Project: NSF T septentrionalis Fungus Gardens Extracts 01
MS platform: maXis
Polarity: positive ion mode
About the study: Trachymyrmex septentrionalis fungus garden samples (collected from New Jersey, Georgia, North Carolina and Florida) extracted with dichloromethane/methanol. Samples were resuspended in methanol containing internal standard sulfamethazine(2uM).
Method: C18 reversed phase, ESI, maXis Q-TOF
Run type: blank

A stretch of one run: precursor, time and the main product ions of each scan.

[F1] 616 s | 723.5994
| Ion m/z | Relative |
| ----- | ----- |
| 177.106 | 354 |
| 189.167 | 243 |
| 192.080 | 328 |
| 213.136 | 213 |
| 299.255 | 222 |
| 362.337 | 331 |
| 371.241 | 222 |
| 460.360 | 895 |
| 474.376 | 222 |
| 478.350 | 249 |
| 498.381 | 556 |
| 577.518 | 696 |
| 578.522 | 582 |
| 579.529 | 731 |
| 582.538 | 234 |
| 720.571 | 313 |
| 721.504 | 251 |
| 723.609 | 1000 |

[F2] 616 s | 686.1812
| Ion m/z | Relative |
| ----- | ----- |
| 223.064 | 552 |
| 225.043 | 474 |
| 227.021 | 155 |
| 266.999 | 234 |
| 281.052 | 365 |
| 282.048 | 181 |
| 285.008 | 245 |
| 299.062 | 975 |
| 300.062 | 655 |
| 301.059 | 172 |
| 355.074 | 1000 |
| 356.075 | 333 |
| 357.067 | 155 |
| 359.031 | 395 |
| 373.085 | 198 |
| 384.339 | 161 |
| 429.089 | 154 |
| 575.505 | 198 |

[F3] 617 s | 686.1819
| Ion m/z | Relative |
| ----- | ----- |
| 177.166 | 158 |
| 223.067 | 226 |
| 225.045 | 285 |
| 227.019 | 185 |
| 281.047 | 383 |
| 285.014 | 258 |
| 299.058 | 1000 |
| 300.062 | 385 |
| 301.061 | 178 |
| 341.038 | 156 |
| 355.068 | 858 |
| 356.066 | 201 |
| 357.067 | 177 |
| 359.029 | 276 |
| 384.336 | 159 |
| 429.090 | 272 |
| 575.500 | 648 |
| 684.650 | 184 |

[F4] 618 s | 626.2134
| Ion m/z | Relative |
| ----- | ----- |
| 223.064 | 338 |
| 225.043 | 553 |
| 226.053 | 133 |
| 239.096 | 145 |
| 267.000 | 232 |
| 281.051 | 209 |
| 285.010 | 610 |
| 286.020 | 161 |
| 299.063 | 1000 |
| 300.058 | 211 |
| 341.017 | 157 |
| 355.069 | 948 |
| 356.068 | 386 |
| 357.066 | 164 |
| 359.031 | 450 |
| 362.336 | 296 |
| 371.095 | 145 |
| 556.542 | 132 |

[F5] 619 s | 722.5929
| Ion m/z | Relative |
| ----- | ----- |
| 237.080 | 262 |
| 238.081 | 143 |
| 239.077 | 236 |
| 299.062 | 239 |
| 300.061 | 179 |
| 301.057 | 175 |
| 356.070 | 324 |
| 357.067 | 377 |
| 358.068 | 273 |
| 359.025 | 140 |
| 361.028 | 229 |
| 362.028 | 233 |
| 373.098 | 136 |
| 460.365 | 230 |
| 577.516 | 526 |
| 578.523 | 1000 |
| 579.527 | 327 |
| 722.592 | 813 |

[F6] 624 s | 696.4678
| Ion m/z | Relative |
| ----- | ----- |
| 175.148 | 117 |
| 264.278 | 142 |
| 282.285 | 308 |
| 300.284 | 213 |
| 343.207 | 126 |
| 575.505 | 974 |
| 576.501 | 505 |
| 597.484 | 1000 |
| 598.484 | 283 |
| 599.489 | 203 |
| 601.524 | 172 |
| 644.636 | 132 |
| 678.476 | 169 |
| 680.653 | 160 |
| 693.503 | 120 |
| 693.605 | 152 |
| 693.701 | 142 |
| 694.583 | 165 |

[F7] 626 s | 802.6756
| Ion m/z | Relative |
| ----- | ----- |
| 283.263 | 822 |
| 284.267 | 83 |
| 309.279 | 1000 |
| 310.282 | 232 |
| 601.517 | 123 |
| 623.501 | 453 |
| 624.489 | 36 |
| 747.494 | 200 |

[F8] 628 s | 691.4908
| Ion m/z | Relative |
| ----- | ----- |
| 283.262 | 104 |
| 311.294 | 92 |
| 313.269 | 68 |
| 327.073 | 85 |
| 337.287 | 78 |
| 384.328 | 66 |
| 388.353 | 66 |
| 439.212 | 65 |
| 453.220 | 113 |
| 552.337 | 56 |
| 565.344 | 148 |
| 566.343 | 110 |
| 575.500 | 1000 |
| 576.500 | 290 |
| 577.510 | 84 |
| 579.360 | 58 |
| 597.481 | 85 |
| 691.483 | 248 |

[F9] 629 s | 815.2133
| Ion m/z | Relative |
| ----- | ----- |
| 225.047 | 192 |
| 239.092 | 459 |
| 240.099 | 150 |
| 281.052 | 172 |
| 283.033 | 178 |
| 285.010 | 165 |
| 299.060 | 1000 |
| 300.058 | 183 |
| 344.991 | 176 |
| 355.069 | 653 |
| 356.073 | 491 |
| 357.073 | 526 |
| 359.032 | 210 |
| 360.031 | 221 |
| 373.083 | 310 |
| 400.976 | 155 |
| 415.035 | 175 |
| 418.990 | 170 |

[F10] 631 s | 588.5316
| Ion m/z | Relative |
| ----- | ----- |
| 233.194 | 88 |
| 267.133 | 74 |
| 282.293 | 81 |
| 283.260 | 95 |
| 308.291 | 336 |
| 310.309 | 631 |
| 332.291 | 687 |
| 333.296 | 98 |
| 333.347 | 81 |
| 334.293 | 156 |
| 336.329 | 429 |
| 364.362 | 337 |
| 405.192 | 122 |
| 428.280 | 78 |
| 540.493 | 92 |
| 545.459 | 83 |
| 586.525 | 255 |
| 588.527 | 1000 |

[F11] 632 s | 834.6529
| Ion m/z | Relative |
| ----- | ----- |
| 201.165 | 42 |
| 215.189 | 45 |
| 286.221 | 32 |
| 309.278 | 46 |
| 353.185 | 35 |
| 368.349 | 40 |
| 387.341 | 32 |
| 409.322 | 53 |
| 480.367 | 34 |
| 491.816 | 38 |
| 501.458 | 36 |
| 535.024 | 40 |
| 549.494 | 42 |
| 575.496 | 79 |
| 575.527 | 74 |
| 832.475 | 41 |
| 832.678 | 45 |
| 834.654 | 1000 |

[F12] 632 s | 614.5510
| Ion m/z | Relative |
| ----- | ----- |
| 189.162 | 127 |
| 217.104 | 127 |
| 225.220 | 121 |
| 238.207 | 127 |
| 278.063 | 124 |
| 309.286 | 236 |
| 310.309 | 1000 |
| 311.315 | 230 |
| 314.082 | 123 |
| 332.292 | 373 |
| 336.329 | 667 |
| 362.346 | 742 |
| 364.358 | 387 |
| 365.350 | 139 |
| 386.336 | 218 |
| 449.402 | 132 |
| 612.548 | 151 |
| 614.546 | 594 |

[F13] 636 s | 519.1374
| Ion m/z | Relative |
| ----- | ----- |
| 221.089 | 73 |
| 225.040 | 70 |
| 239.093 | 69 |
| 265.021 | 59 |
| 281.051 | 217 |
| 282.048 | 70 |
| 283.038 | 77 |
| 299.063 | 1000 |
| 300.063 | 249 |
| 301.057 | 124 |
| 326.968 | 108 |
| 327.962 | 58 |
| 328.963 | 64 |
| 342.991 | 55 |
| 344.975 | 405 |
| 345.972 | 67 |
| 359.025 | 133 |
| 360.022 | 93 |

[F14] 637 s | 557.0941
| Ion m/z | Relative |
| ----- | ----- |
| 205.097 | 142 |
| 220.214 | 206 |
| 223.067 | 144 |
| 241.191 | 144 |
| 255.167 | 136 |
| 256.258 | 164 |
| 287.010 | 269 |
| 288.160 | 136 |
| 298.207 | 160 |
| 322.704 | 206 |
| 368.392 | 128 |
| 368.422 | 296 |
| 450.464 | 1000 |
| 451.477 | 243 |
| 514.488 | 162 |
| 554.558 | 172 |
| 555.463 | 257 |
| 555.563 | 346 |

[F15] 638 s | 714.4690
| Ion m/z | Relative |
| ----- | ----- |
| 221.225 | 35 |
| 239.234 | 34 |
| 309.278 | 56 |
| 363.173 | 34 |
| 433.292 | 49 |
| 472.360 | 49 |
| 474.384 | 42 |
| 475.379 | 89 |
| 476.385 | 44 |
| 577.517 | 186 |
| 599.495 | 52 |
| 645.502 | 36 |
| 694.495 | 46 |
| 710.589 | 96 |
| 711.583 | 238 |
| 712.599 | 162 |
| 712.677 | 36 |
| 714.468 | 1000 |

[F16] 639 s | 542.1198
| Ion m/z | Relative |
| ----- | ----- |
| 225.056 | 68 |
| 227.040 | 82 |
| 281.050 | 62 |
| 282.052 | 152 |
| 283.049 | 160 |
| 284.048 | 65 |
| 299.063 | 164 |
| 300.062 | 202 |
| 301.060 | 407 |
| 302.059 | 402 |
| 303.056 | 165 |
| 328.960 | 67 |
| 363.028 | 69 |
| 417.034 | 86 |
| 418.037 | 78 |
| 539.284 | 56 |
| 540.500 | 91 |
| 542.120 | 1000 |

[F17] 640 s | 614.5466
| Ion m/z | Relative |
| ----- | ----- |
| 189.161 | 80 |
| 252.228 | 81 |
| 259.241 | 116 |
| 263.232 | 89 |
| 274.210 | 86 |
| 280.271 | 115 |
| 291.174 | 80 |
| 310.308 | 515 |
| 311.318 | 290 |
| 328.318 | 112 |
| 332.288 | 868 |
| 333.303 | 155 |
| 336.327 | 556 |
| 362.343 | 580 |
| 364.358 | 190 |
| 598.489 | 82 |
| 612.453 | 100 |
| 614.546 | 1000 |

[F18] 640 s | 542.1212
| Ion m/z | Relative |
| ----- | ----- |
| 191.003 | 63 |
| 227.038 | 50 |
| 281.049 | 83 |
| 282.055 | 95 |
| 283.045 | 78 |
| 285.022 | 62 |
| 286.025 | 63 |
| 300.061 | 133 |
| 301.059 | 175 |
| 302.057 | 121 |
| 303.061 | 125 |
| 329.970 | 72 |
| 344.971 | 50 |
| 346.978 | 164 |
| 418.025 | 61 |
| 539.536 | 60 |
| 540.547 | 56 |
| 542.122 | 1000 |

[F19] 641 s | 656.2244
| Ion m/z | Relative |
| ----- | ----- |
| 223.059 | 36 |
| 237.079 | 1000 |
| 238.081 | 244 |
| 239.077 | 187 |
| 310.308 | 33 |
| 311.090 | 42 |
| 330.125 | 38 |
| 355.061 | 32 |

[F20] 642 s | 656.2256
| Ion m/z | Relative |
| ----- | ----- |
| 187.156 | 43 |
| 223.062 | 110 |
| 225.040 | 31 |
| 228.129 | 40 |
| 237.079 | 1000 |
| 238.078 | 234 |
| 239.082 | 138 |
| 251.123 | 33 |
| 283.283 | 51 |
| 292.186 | 32 |
| 311.099 | 178 |
| 371.075 | 40 |
| 593.986 | 33 |
| 653.421 | 35 |
| 654.576 | 56 |

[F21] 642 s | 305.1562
| Ion m/z | Relative |
| ----- | ----- |
| 203.850 | 46 |
| 245.104 | 45 |
| 251.906 | 86 |
| 305.155 | 1000 |

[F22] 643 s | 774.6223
| Ion m/z | Relative |
| ----- | ----- |
| 223.060 | 48 |
| 285.018 | 83 |
| 299.061 | 182 |
| 314.277 | 50 |
| 319.305 | 61 |
| 355.065 | 83 |
| 357.084 | 70 |
| 407.359 | 76 |
| 415.032 | 54 |
| 430.097 | 50 |
| 473.170 | 56 |
| 503.373 | 105 |
| 520.383 | 50 |
| 599.500 | 59 |
| 691.481 | 98 |
| 717.415 | 54 |
| 772.597 | 195 |
| 774.623 | 1000 |

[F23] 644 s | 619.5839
| Ion m/z | Relative |
| ----- | ----- |
| 173.087 | 97 |
| 190.170 | 62 |
| 203.096 | 74 |
| 219.207 | 65 |
| 237.223 | 74 |
| 255.244 | 86 |
| 265.252 | 65 |
| 336.329 | 683 |
| 337.327 | 272 |
| 362.340 | 1000 |
| 363.339 | 98 |
| 364.355 | 562 |
| 365.365 | 188 |
| 404.349 | 69 |
| 441.016 | 65 |
| 507.370 | 71 |
| 616.552 | 163 |
| 617.580 | 107 |

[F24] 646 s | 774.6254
| Ion m/z | Relative |
| ----- | ----- |
| 208.040 | 75 |
| 223.065 | 193 |
| 247.250 | 96 |
| 279.232 | 99 |
| 299.060 | 103 |
| 317.285 | 119 |
| 355.074 | 153 |
| 359.027 | 129 |
| 437.333 | 89 |
| 493.008 | 97 |
| 500.318 | 81 |
| 691.479 | 74 |
| 713.536 | 84 |
| 714.479 | 116 |
| 716.580 | 78 |
| 739.413 | 87 |
| 772.617 | 270 |
| 774.622 | 1000 |

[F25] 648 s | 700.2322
| Ion m/z | Relative |
| ----- | ----- |
| 223.063 | 165 |
| 225.045 | 188 |
| 267.000 | 117 |
| 281.052 | 109 |
| 285.009 | 264 |
| 286.009 | 68 |
| 299.061 | 539 |
| 300.059 | 151 |
| 341.019 | 137 |
| 355.068 | 1000 |
| 356.071 | 275 |
| 357.069 | 139 |
| 359.027 | 430 |
| 360.027 | 127 |
| 361.029 | 74 |
| 371.102 | 116 |
| 373.080 | 89 |
| 429.088 | 118 |

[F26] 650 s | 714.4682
| Ion m/z | Relative |
| ----- | ----- |
| 309.277 | 193 |
| 310.303 | 65 |
| 377.313 | 39 |
| 431.290 | 278 |
| 432.294 | 183 |
| 433.307 | 108 |
| 434.313 | 49 |
| 474.381 | 135 |
| 475.381 | 66 |
| 575.500 | 59 |
| 577.519 | 192 |
| 710.589 | 141 |
| 711.533 | 157 |
| 711.587 | 246 |
| 712.546 | 60 |
| 712.597 | 148 |
| 712.664 | 73 |
| 714.471 | 1000 |

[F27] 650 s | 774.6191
| Ion m/z | Relative |
| ----- | ----- |
| 194.994 | 99 |
| 223.085 | 84 |
| 226.043 | 106 |
| 268.971 | 93 |
| 281.059 | 102 |
| 344.985 | 102 |
| 355.073 | 116 |
| 379.055 | 85 |
| 380.271 | 87 |
| 421.368 | 96 |
| 422.989 | 85 |
| 429.087 | 100 |
| 474.990 | 95 |
| 563.498 | 82 |
| 739.424 | 111 |
| 771.617 | 105 |
| 772.600 | 194 |
| 774.620 | 1000 |

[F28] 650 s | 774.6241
| Ion m/z | Relative |
| ----- | ----- |
| 184.064 | 82 |
| 223.062 | 63 |
| 239.184 | 53 |
| 301.075 | 48 |
| 341.020 | 69 |
| 355.070 | 62 |
| 359.023 | 62 |
| 360.033 | 49 |
| 411.332 | 51 |
| 415.031 | 48 |
| 429.094 | 48 |
| 509.059 | 49 |
| 603.521 | 49 |
| 629.488 | 49 |
| 685.528 | 57 |
| 714.476 | 105 |
| 772.612 | 120 |
| 774.619 | 1000 |

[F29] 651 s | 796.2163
| Ion m/z | Relative |
| ----- | ----- |
| 237.083 | 797 |
| 238.079 | 733 |
| 239.081 | 341 |
| 287.006 | 334 |
| 299.058 | 609 |
| 300.062 | 748 |
| 301.063 | 452 |
| 355.069 | 785 |
| 356.074 | 514 |
| 357.065 | 1000 |
| 358.066 | 526 |
| 359.029 | 490 |
| 359.062 | 548 |
| 360.028 | 554 |
| 361.024 | 825 |
| 362.025 | 373 |
| 373.096 | 324 |
| 796.214 | 593 |

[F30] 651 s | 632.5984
| Ion m/z | Relative |
| ----- | ----- |
| 206.114 | 137 |
| 212.144 | 97 |
| 226.048 | 92 |
| 266.255 | 128 |
| 302.066 | 111 |
| 310.311 | 121 |
| 311.325 | 106 |
| 350.337 | 683 |
| 351.345 | 114 |
| 358.073 | 119 |
| 362.344 | 748 |
| 363.342 | 227 |
| 364.359 | 1000 |
| 365.358 | 249 |
| 373.330 | 109 |
| 380.205 | 107 |
| 629.083 | 95 |
| 630.642 | 100 |

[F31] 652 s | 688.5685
| Ion m/z | Relative |
| ----- | ----- |
| 232.085 | 98 |
| 259.245 | 159 |
| 310.309 | 91 |
| 327.080 | 422 |
| 384.330 | 588 |
| 385.331 | 234 |
| 386.335 | 143 |
| 439.206 | 113 |
| 453.224 | 476 |
| 565.348 | 485 |
| 566.338 | 100 |
| 575.500 | 1000 |
| 576.517 | 332 |
| 577.511 | 114 |
| 579.368 | 350 |
| 685.437 | 187 |
| 686.447 | 114 |
| 688.562 | 108 |

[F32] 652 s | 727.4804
| Ion m/z | Relative |
| ----- | ----- |
| 196.075 | 52 |
| 280.256 | 86 |
| 337.192 | 59 |
| 365.278 | 52 |
| 384.325 | 52 |
| 403.251 | 56 |
| 448.295 | 71 |
| 580.350 | 79 |
| 643.501 | 90 |
| 644.507 | 94 |
| 706.502 | 151 |
| 707.510 | 111 |
| 710.387 | 76 |
| 723.604 | 68 |
| 724.622 | 66 |
| 725.467 | 165 |
| 725.572 | 142 |
| 727.484 | 1000 |

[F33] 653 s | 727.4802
| Ion m/z | Relative |
| ----- | ----- |
| 203.174 | 37 |
| 255.094 | 35 |
| 275.189 | 35 |
| 310.302 | 40 |
| 362.342 | 35 |
| 453.212 | 33 |
| 455.234 | 48 |
| 460.359 | 58 |
| 461.374 | 47 |
| 580.369 | 70 |
| 581.362 | 67 |
| 599.502 | 36 |
| 643.489 | 45 |
| 706.521 | 35 |
| 723.601 | 107 |
| 724.582 | 34 |
| 725.471 | 193 |
| 727.480 | 1000 |

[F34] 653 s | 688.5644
| Ion m/z | Relative |
| ----- | ----- |
| 263.236 | 112 |
| 308.300 | 112 |
| 313.274 | 112 |
| 327.078 | 217 |
| 384.324 | 760 |
| 385.326 | 154 |
| 386.337 | 204 |
| 440.201 | 119 |
| 453.222 | 606 |
| 565.350 | 662 |
| 566.346 | 163 |
| 575.500 | 1000 |
| 576.500 | 318 |
| 579.357 | 321 |
| 685.424 | 162 |
| 686.438 | 111 |
| 686.667 | 129 |
| 688.559 | 243 |

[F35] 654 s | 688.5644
| Ion m/z | Relative |
| ----- | ----- |
| 239.238 | 86 |
| 259.240 | 459 |
| 295.200 | 86 |
| 299.067 | 156 |
| 310.307 | 107 |
| 327.081 | 180 |
| 384.326 | 515 |
| 385.322 | 153 |
| 439.201 | 350 |
| 453.223 | 224 |
| 565.347 | 483 |
| 575.502 | 1000 |
| 576.517 | 275 |
| 577.516 | 88 |
| 579.359 | 201 |
| 580.366 | 98 |
| 685.437 | 134 |
| 686.659 | 151 |

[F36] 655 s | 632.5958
| Ion m/z | Relative |
| ----- | ----- |
| 205.124 | 181 |
| 255.014 | 145 |
| 267.009 | 140 |
| 282.275 | 165 |
| 283.260 | 130 |
| 310.317 | 237 |
| 324.268 | 176 |
| 350.342 | 1000 |
| 360.336 | 259 |
| 362.342 | 219 |
| 363.351 | 252 |
| 364.355 | 814 |
| 364.440 | 143 |
| 366.372 | 142 |
| 376.321 | 214 |
| 376.381 | 222 |
| 379.310 | 145 |
| 448.442 | 166 |

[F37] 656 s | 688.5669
| Ion m/z | Relative |
| ----- | ----- |
| 177.159 | 92 |
| 259.241 | 233 |
| 263.258 | 83 |
| 277.210 | 91 |
| 310.303 | 82 |
| 314.276 | 88 |
| 327.086 | 100 |
| 384.323 | 1000 |
| 385.330 | 172 |
| 433.304 | 135 |
| 453.210 | 177 |
| 565.343 | 409 |
| 566.365 | 93 |
| 575.507 | 661 |
| 576.496 | 126 |
| 579.368 | 165 |
| 686.432 | 131 |
| 688.576 | 195 |

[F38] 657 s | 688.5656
| Ion m/z | Relative |
| ----- | ----- |
| 257.227 | 277 |
| 259.243 | 285 |
| 259.285 | 145 |
| 384.326 | 1000 |
| 385.326 | 439 |
| 386.333 | 237 |
| 388.369 | 152 |
| 433.305 | 217 |
| 439.207 | 178 |
| 453.223 | 286 |
| 565.349 | 316 |
| 575.507 | 909 |
| 576.503 | 244 |
| 577.514 | 137 |
| 579.353 | 178 |
| 580.384 | 160 |
| 685.433 | 172 |
| 688.569 | 287 |

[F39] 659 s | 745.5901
| Ion m/z | Relative |
| ----- | ----- |
| 207.213 | 39 |
| 265.247 | 88 |
| 310.278 | 69 |
| 311.200 | 36 |
| 484.373 | 63 |
| 512.979 | 43 |
| 603.535 | 328 |
| 604.534 | 108 |
| 666.621 | 57 |
| 685.523 | 72 |
| 691.473 | 38 |
| 709.378 | 104 |
| 709.979 | 38 |
| 726.591 | 52 |
| 741.631 | 42 |
| 742.598 | 37 |
| 743.688 | 37 |
| 745.596 | 1000 |

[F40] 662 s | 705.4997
| Ion m/z | Relative |
| ----- | ----- |
| 428.334 | 140 |
| 446.347 | 161 |
| 452.333 | 140 |
| 453.220 | 591 |
| 454.222 | 232 |
| 472.368 | 115 |
| 474.384 | 294 |
| 475.369 | 91 |
| 498.374 | 154 |
| 565.338 | 152 |
| 579.362 | 1000 |
| 580.362 | 341 |
| 593.368 | 84 |
| 690.521 | 83 |
| 691.484 | 371 |
| 692.482 | 135 |
| 703.627 | 94 |
| 705.495 | 552 |

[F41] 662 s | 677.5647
| Ion m/z | Relative |
| ----- | ----- |
| 225.147 | 131 |
| 253.233 | 128 |
| 293.290 | 159 |
| 308.299 | 144 |
| 310.283 | 115 |
| 310.309 | 352 |
| 327.262 | 137 |
| 367.300 | 150 |
| 377.312 | 141 |
| 487.821 | 120 |
| 509.287 | 126 |
| 570.530 | 144 |
| 614.560 | 122 |
| 636.427 | 117 |
| 674.530 | 128 |
| 674.599 | 117 |
| 675.560 | 759 |
| 677.568 | 1000 |

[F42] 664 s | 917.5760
| Ion m/z | Relative |
| ----- | ----- |
| 217.098 | 74 |
| 217.154 | 93 |
| 226.185 | 94 |
| 503.254 | 79 |
| 579.259 | 130 |
| 579.366 | 74 |
| 580.261 | 221 |
| 591.249 | 122 |
| 599.491 | 128 |
| 601.526 | 76 |
| 618.657 | 75 |
| 639.280 | 872 |
| 640.274 | 312 |
| 800.574 | 145 |
| 851.624 | 118 |
| 858.566 | 95 |
| 886.562 | 113 |
| 917.571 | 1000 |

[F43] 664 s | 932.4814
| Ion m/z | Relative |
| ----- | ----- |
| 212.108 | 354 |
| 226.064 | 367 |
| 357.075 | 265 |
| 360.060 | 344 |
| 522.147 | 295 |
| 582.239 | 311 |
| 594.169 | 364 |
| 595.164 | 324 |
| 596.161 | 354 |
| 650.183 | 463 |
| 653.184 | 490 |
| 656.180 | 268 |
| 696.563 | 361 |
| 838.653 | 288 |
| 929.225 | 1000 |
| 930.244 | 652 |
| 930.644 | 427 |
| 932.490 | 993 |

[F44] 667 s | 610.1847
| Ion m/z | Relative |
| ----- | ----- |
| 221.085 | 118 |
| 225.041 | 111 |
| 239.099 | 252 |
| 241.093 | 103 |
| 266.999 | 86 |
| 281.051 | 158 |
| 285.009 | 431 |
| 287.003 | 92 |
| 299.061 | 530 |
| 300.067 | 98 |
| 301.057 | 95 |
| 332.287 | 69 |
| 355.069 | 1000 |
| 356.071 | 335 |
| 357.067 | 193 |
| 400.982 | 144 |
| 418.998 | 154 |
| 421.001 | 95 |

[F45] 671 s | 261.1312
| Ion m/z | Relative |
| ----- | ----- |
| 174.093 | 124 |
| 177.112 | 104 |
| 178.075 | 88 |
| 184.099 | 116 |
| 184.130 | 109 |
| 207.126 | 100 |
| 218.161 | 76 |
| 233.892 | 68 |
| 259.120 | 133 |
| 261.130 | 1000 |

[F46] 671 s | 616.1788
| Ion m/z | Relative |
| ----- | ----- |
| 239.096 | 268 |
| 241.092 | 361 |
| 285.010 | 352 |
| 286.011 | 469 |
| 287.007 | 568 |
| 288.011 | 408 |
| 299.063 | 301 |
| 300.061 | 311 |
| 301.058 | 483 |
| 302.058 | 254 |
| 332.293 | 254 |
| 355.069 | 249 |
| 356.071 | 466 |
| 357.068 | 1000 |
| 358.068 | 769 |
| 359.066 | 375 |
| 420.998 | 259 |
| 614.544 | 296 |

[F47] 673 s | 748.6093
| Ion m/z | Relative |
| ----- | ----- |
| 237.216 | 89 |
| 247.201 | 127 |
| 279.079 | 154 |
| 297.255 | 82 |
| 307.252 | 92 |
| 312.292 | 79 |
| 377.313 | 108 |
| 384.159 | 175 |
| 435.322 | 80 |
| 453.226 | 98 |
| 486.371 | 149 |
| 573.483 | 103 |
| 580.375 | 97 |
| 604.541 | 162 |
| 705.490 | 138 |
| 746.544 | 105 |
| 746.605 | 297 |
| 748.612 | 1000 |

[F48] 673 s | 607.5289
| Ion m/z | Relative |
| ----- | ----- |
| 221.084 | 109 |
| 225.044 | 54 |
| 239.094 | 340 |
| 266.999 | 126 |
| 268.978 | 90 |
| 281.051 | 139 |
| 285.009 | 426 |
| 286.009 | 62 |
| 299.062 | 453 |
| 300.062 | 68 |
| 303.020 | 94 |
| 344.977 | 83 |
| 355.070 | 1000 |
| 356.070 | 187 |
| 373.081 | 94 |
| 400.984 | 161 |
| 415.037 | 111 |
| 418.995 | 204 |

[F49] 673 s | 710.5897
| Ion m/z | Relative |
| ----- | ----- |
| 236.147 | 108 |
| 367.375 | 124 |
| 377.319 | 271 |
| 433.308 | 1000 |
| 434.314 | 237 |
| 446.351 | 181 |
| 447.347 | 169 |
| 453.219 | 135 |
| 454.229 | 116 |
| 472.358 | 105 |
| 474.375 | 689 |
| 475.383 | 151 |
| 498.377 | 172 |
| 567.360 | 95 |
| 580.357 | 141 |
| 581.361 | 106 |
| 708.580 | 918 |
| 710.588 | 979 |

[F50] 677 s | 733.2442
| Ion m/z | Relative |
| ----- | ----- |
| 236.148 | 169 |
| 237.079 | 1000 |
| 238.080 | 298 |
| 239.078 | 163 |
| 240.077 | 47 |
| 312.093 | 54 |
| 454.352 | 45 |
| 456.367 | 114 |
| 472.361 | 473 |
| 473.370 | 87 |
| 474.379 | 962 |
| 475.380 | 115 |
| 480.368 | 163 |
| 496.360 | 72 |
| 498.378 | 466 |
| 499.378 | 71 |
| 729.491 | 159 |
| 730.485 | 62 |

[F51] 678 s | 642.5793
| Ion m/z | Relative |
| ----- | ----- |
| 237.078 | 177 |
| 238.114 | 44 |
| 239.077 | 77 |
| 281.270 | 42 |
| 282.324 | 50 |
| 358.306 | 44 |
| 380.350 | 43 |
| 386.342 | 448 |
| 387.341 | 85 |
| 393.796 | 45 |
| 440.396 | 80 |
| 443.321 | 62 |
| 443.442 | 50 |
| 598.504 | 63 |
| 639.135 | 58 |
| 640.424 | 92 |
| 640.557 | 93 |
| 642.581 | 1000 |

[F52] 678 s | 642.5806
| Ion m/z | Relative |
| ----- | ----- |
| 225.055 | 35 |
| 237.081 | 153 |
| 339.346 | 35 |
| 364.359 | 64 |
| 371.245 | 49 |
| 384.320 | 42 |
| 386.343 | 465 |
| 386.723 | 33 |
| 387.351 | 61 |
| 389.350 | 35 |
| 403.410 | 33 |
| 473.425 | 49 |
| 518.441 | 34 |
| 521.472 | 51 |
| 627.768 | 33 |
| 640.493 | 44 |
| 640.697 | 35 |
| 642.579 | 1000 |

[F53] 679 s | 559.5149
| Ion m/z | Relative |
| ----- | ----- |
| 134.882 | 22 |
| 167.998 | 51 |
| 192.133 | 35 |
| 194.155 | 17 |
| 249.255 | 42 |
| 250.262 | 48 |
| 355.070 | 34 |
| 487.316 | 39 |
| 491.135 | 29 |
| 497.295 | 34 |
| 518.996 | 35 |
| 523.279 | 51 |
| 556.471 | 60 |
| 557.267 | 20 |
| 557.475 | 173 |
| 557.523 | 33 |
| 557.574 | 49 |
| 559.515 | 1000 |

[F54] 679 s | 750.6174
| Ion m/z | Relative |
| ----- | ----- |
| 305.094 | 99 |
| 323.272 | 79 |
| 362.340 | 69 |
| 474.382 | 76 |
| 484.370 | 108 |
| 498.384 | 102 |
| 561.131 | 91 |
| 579.371 | 85 |
| 607.408 | 70 |
| 705.510 | 221 |
| 706.506 | 113 |
| 710.423 | 75 |
| 734.621 | 82 |
| 746.540 | 70 |
| 746.582 | 77 |
| 747.638 | 116 |
| 748.614 | 432 |
| 750.620 | 1000 |

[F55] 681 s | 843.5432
| Ion m/z | Relative |
| ----- | ----- |
| 180.103 | 58 |
| 233.087 | 70 |
| 299.059 | 70 |
| 356.072 | 52 |
| 503.243 | 577 |
| 504.245 | 180 |
| 506.280 | 49 |
| 521.259 | 196 |
| 565.246 | 1000 |
| 566.246 | 525 |
| 567.254 | 190 |
| 695.511 | 84 |
| 696.526 | 81 |
| 727.487 | 88 |
| 765.513 | 72 |
| 782.589 | 87 |
| 783.610 | 65 |
| 843.543 | 62 |

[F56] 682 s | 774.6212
| Ion m/z | Relative |
| ----- | ----- |
| 223.062 | 125 |
| 267.003 | 98 |
| 281.050 | 90 |
| 282.056 | 104 |
| 285.008 | 128 |
| 299.062 | 257 |
| 341.015 | 118 |
| 342.018 | 105 |
| 355.071 | 514 |
| 356.068 | 276 |
| 357.061 | 99 |
| 359.027 | 277 |
| 360.028 | 103 |
| 429.087 | 141 |
| 607.389 | 120 |
| 663.454 | 93 |
| 706.509 | 103 |
| 774.628 | 1000 |

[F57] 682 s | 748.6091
| Ion m/z | Relative |
| ----- | ----- |
| 201.036 | 90 |
| 257.205 | 112 |
| 280.087 | 77 |
| 305.099 | 90 |
| 406.288 | 88 |
| 454.234 | 115 |
| 486.378 | 68 |
| 488.387 | 132 |
| 607.397 | 115 |
| 620.394 | 101 |
| 685.455 | 130 |
| 705.494 | 247 |
| 706.439 | 84 |
| 706.496 | 165 |
| 745.526 | 153 |
| 746.528 | 244 |
| 746.582 | 435 |
| 748.608 | 1000 |

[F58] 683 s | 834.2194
| Ion m/z | Relative |
| ----- | ----- |
| 223.066 | 347 |
| 225.044 | 319 |
| 267.009 | 179 |
| 281.050 | 181 |
| 281.086 | 169 |
| 285.008 | 279 |
| 297.083 | 169 |
| 299.059 | 550 |
| 355.070 | 1000 |
| 356.068 | 476 |
| 357.069 | 393 |
| 359.027 | 310 |
| 371.102 | 167 |
| 373.104 | 153 |
| 431.087 | 196 |
| 475.006 | 148 |
| 705.501 | 280 |
| 830.642 | 140 |

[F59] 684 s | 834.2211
| Ion m/z | Relative |
| ----- | ----- |
| 223.065 | 332 |
| 225.045 | 97 |
| 239.091 | 81 |
| 281.050 | 111 |
| 282.052 | 125 |
| 285.010 | 132 |
| 297.084 | 117 |
| 299.062 | 374 |
| 300.066 | 138 |
| 341.016 | 188 |
| 355.071 | 1000 |
| 356.069 | 283 |
| 357.070 | 140 |
| 359.026 | 339 |
| 371.103 | 214 |
| 373.079 | 125 |
| 429.090 | 237 |
| 430.098 | 122 |

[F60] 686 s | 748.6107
| Ion m/z | Relative |
| ----- | ----- |
| 236.133 | 126 |
| 362.271 | 128 |
| 397.052 | 150 |
| 453.227 | 141 |
| 453.378 | 106 |
| 468.382 | 150 |
| 486.385 | 109 |
| 576.515 | 131 |
| 579.357 | 233 |
| 604.551 | 110 |
| 705.495 | 299 |
| 706.544 | 138 |
| 709.363 | 106 |
| 745.546 | 106 |
| 746.426 | 102 |
| 746.517 | 134 |
| 746.588 | 562 |
| 748.607 | 1000 |
